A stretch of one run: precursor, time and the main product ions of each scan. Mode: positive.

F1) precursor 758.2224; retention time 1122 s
740.4999 (18), 596.3683 (6), 502.8593 (36), 428.9882 (26), 414.9411 (6), 412.2360 (9), 411.2525 (8), 355.0124 (8), 340.9591 (17), 280.9923 (100)

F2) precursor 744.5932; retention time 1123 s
727.4903 (100), 726.4658 (16), 603.4718 (43), 599.5266 (17), 583.4681 (21), 488.3862 (20), 487.3334 (50), 461.3260 (21), 423.2697 (38), 197.1182 (35)

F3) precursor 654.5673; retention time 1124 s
637.2996 (16), 493.3183 (100), 465.3154 (80), 355.2240 (41), 327.1780 (6)

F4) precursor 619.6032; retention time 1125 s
601.4648 (100), 545.5002 (20), 527.5452 (12), 363.2879 (40), 362.2713 (18), 341.2658 (32), 335.2891 (27), 313.3657 (23), 265.2908 (16), 264.2163 (18)

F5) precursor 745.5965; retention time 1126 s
728.6653 (100), 727.9777 (25), 727.4529 (40), 604.4220 (41), 584.4062 (24), 489.4458 (65), 463.2975 (24), 438.4144 (25), 424.4095 (45), 423.4226 (35)

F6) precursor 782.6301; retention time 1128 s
765.4502 (53), 621.3705 (31), 511.2847 (19), 487.2811 (8), 463.3092 (19), 461.2768 (28), 437.2836 (100), 311.2097 (23), 293.2015 (14), 201.0923 (8)

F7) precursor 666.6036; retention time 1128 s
648.5543 (100), 631.6804 (4), 367.2537 (12), 339.2562 (9), 311.1664 (18), 309.1236 (5)

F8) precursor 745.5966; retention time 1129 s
728.5172 (100), 727.4464 (60), 584.3454 (53), 489.3593 (93), 488.2950 (27), 424.3384 (58), 423.3264 (63), 415.3322 (23), 287.2181 (34), 197.0251 (57)

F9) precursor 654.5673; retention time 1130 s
637.5075 (10), 636.6197 (13), 493.3078 (100), 465.3127 (87), 381.2503 (4), 355.2063 (47), 327.2158 (6)

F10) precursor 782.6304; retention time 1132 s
765.5002 (40), 621.3857 (30), 511.2501 (18), 487.2570 (5), 463.2488 (10), 461.2837 (15), 437.3007 (100), 311.1761 (22), 293.2090 (15), 201.0900 (7)

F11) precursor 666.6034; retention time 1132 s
649.3749 (12), 648.5452 (100), 631.5215 (8), 367.4115 (23), 339.0902 (12), 311.3103 (39)

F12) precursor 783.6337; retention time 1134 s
766.4525 (12), 765.4672 (29), 621.3895 (20), 511.2949 (18), 463.3148 (10), 461.3028 (13), 438.2903 (13), 437.2798 (100), 311.2171 (24), 293.1691 (15)

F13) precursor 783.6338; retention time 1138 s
766.4902 (7), 765.5251 (30), 621.4069 (21), 511.2822 (19), 461.2944 (11), 439.3207 (7), 438.2980 (11), 437.2977 (100), 311.2097 (24), 293.2050 (14)

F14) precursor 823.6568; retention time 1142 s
764.4924 (100), 578.6025 (14), 577.5374 (42), 551.4358 (19), 550.4760 (21), 549.3818 (89), 532.4098 (7), 531.3651 (10), 523.5671 (26), 505.2776 (13)

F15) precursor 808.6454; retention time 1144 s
791.4966 (77), 647.3464 (39), 511.3060 (15), 487.2969 (100), 463.2869 (94), 311.1478 (16), 293.1981 (13), 287.1814 (15), 269.1595 (13), 201.1037 (23)

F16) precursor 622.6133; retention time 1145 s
604.3848 (100), 548.4612 (13), 530.6040 (28), 494.3137 (6), 366.1355 (9), 288.2757 (8), 254.0111 (12), 219.1932 (8), 184.2291 (14), 155.0971 (8)

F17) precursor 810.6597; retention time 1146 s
792.5369 (100), 774.5206 (13), 648.4136 (43), 512.3074 (12), 488.2966 (84), 487.3042 (59), 464.2901 (68), 463.2957 (56), 269.1864 (14), 201.1193 (26)

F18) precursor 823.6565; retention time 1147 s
805.6448 (9), 787.5995 (13), 764.4840 (61), 578.5396 (10), 577.4355 (56), 551.5078 (31), 550.4464 (16), 549.4085 (100), 531.4567 (8), 523.3517 (33)

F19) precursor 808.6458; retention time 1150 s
791.5285 (65), 647.4087 (32), 511.3177 (13), 487.2686 (100), 465.3278 (12), 463.3209 (79), 311.1957 (11), 287.1660 (14), 269.1992 (14), 201.0911 (25)

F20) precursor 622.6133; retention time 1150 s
604.4464 (100), 574.2948 (25), 530.5628 (30), 454.4514 (6), 368.3809 (8), 340.3204 (13), 300.3212 (6), 293.1486 (9), 227.1396 (6), 184.0974 (7)

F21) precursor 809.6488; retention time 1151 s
792.4470 (11), 791.5069 (60), 647.4062 (32), 511.3034 (11), 487.2689 (100), 465.3515 (14), 463.2740 (70), 287.1655 (16), 269.1929 (15), 201.1151 (25)

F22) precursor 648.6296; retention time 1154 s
630.5890 (100), 612.4501 (13), 592.3042 (64), 487.4724 (44), 442.2191 (25), 385.2689 (11), 364.3648 (11), 327.2610 (79), 287.2393 (25), 264.2276 (32)

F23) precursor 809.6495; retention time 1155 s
791.5105 (64), 647.4028 (33), 511.3167 (12), 487.2881 (100), 465.3215 (13), 463.3133 (60), 311.1938 (10), 287.2075 (13), 269.2797 (13), 201.1801 (23)

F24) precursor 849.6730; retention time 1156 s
831.5053 (11), 817.5933 (32), 799.7839 (8), 790.5554 (12), 595.8668 (8), 577.5068 (56), 575.4743 (100), 568.7817 (7), 549.5576 (45)

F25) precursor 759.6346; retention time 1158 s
742.4832 (27), 741.4538 (55), 598.3941 (13), 597.4107 (30), 487.2897 (20), 463.3253 (10), 438.2864 (22), 437.2821 (100), 287.1937 (30), 269.2028 (14)

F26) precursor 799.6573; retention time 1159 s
781.6883 (9), 627.6365 (10), 626.5903 (26), 614.5103 (7), 543.4292 (12), 517.3333 (23), 516.3234 (100), 515.3086 (44), 452.4015 (17), 184.1988 (7)

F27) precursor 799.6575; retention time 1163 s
781.4669 (8), 626.3554 (33), 604.5634 (8), 543.3552 (9), 517.3740 (29), 516.4111 (100), 515.3199 (64), 453.4425 (34), 452.2415 (19), 451.4759 (16)

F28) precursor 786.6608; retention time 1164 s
768.4956 (100), 750.5391 (15), 624.4243 (43), 623.4446 (10), 488.3578 (15), 487.3283 (9), 464.3203 (82), 463.3104 (58), 288.1804 (12), 287.2098 (16)

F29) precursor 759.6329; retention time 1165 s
742.4567 (22), 741.4478 (47), 598.3448 (10), 597.3758 (27), 487.2850 (21), 438.2383 (25), 437.2766 (100), 287.1986 (30), 269.1783 (14), 201.1182 (6)

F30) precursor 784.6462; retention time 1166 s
767.5352 (65), 766.8210 (6), 749.5080 (11), 623.4204 (36), 487.2776 (18), 463.2963 (100), 337.2201 (5), 287.1706 (20), 269.1577 (9), 201.1141 (6)

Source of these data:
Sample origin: Mus musculus
Acquired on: LTQ-FT Thermo Scientific
Method: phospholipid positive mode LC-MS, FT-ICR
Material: hepatocyte lipid droplets
Treatment: fed high-fat diet
Genotype: wild type
Data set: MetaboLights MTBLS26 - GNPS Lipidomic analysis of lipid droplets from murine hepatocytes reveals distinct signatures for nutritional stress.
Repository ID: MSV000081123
